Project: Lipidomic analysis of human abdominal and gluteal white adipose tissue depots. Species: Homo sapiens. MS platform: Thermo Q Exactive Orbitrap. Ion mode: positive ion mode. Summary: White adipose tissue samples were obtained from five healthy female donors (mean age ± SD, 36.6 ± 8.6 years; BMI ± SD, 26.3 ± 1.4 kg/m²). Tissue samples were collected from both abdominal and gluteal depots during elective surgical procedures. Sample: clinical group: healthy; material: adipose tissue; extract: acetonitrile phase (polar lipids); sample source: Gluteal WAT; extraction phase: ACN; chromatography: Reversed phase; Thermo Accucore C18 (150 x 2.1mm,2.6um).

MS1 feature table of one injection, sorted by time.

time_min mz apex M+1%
34.21 354.886 2.0e4 -
34.21 374.255 1.6e4 -
34.26 532.860 7.1e4 -
34.26 316.249 2.2e4 -
34.26 329.281 2.0e4 -
34.26 286.202 1.9e4 -
34.30 601.525 1.8e4 -
34.30 447.906 1.7e4 -
34.30 273.185 1.7e4 -
34.35 674.412 1.8e4 -
34.39 420.298 2.2e4 -
34.39 532.387 1.5e4 -
34.44 637.738 3.2e4 -
34.44 391.920 2.1e4 -
34.44 629.557 2.1e4 -
34.44 592.374 1.9e4 -
34.44 639.774 1.9e4 -
34.48 360.152 1.8e4 -
34.53 444.333 1.6e4 -
34.53 418.305 1.5e4 -
34.57 600.883 2.1e4 -
34.66 271.117 1.7e4 -
34.75 652.248 1.8e4 -
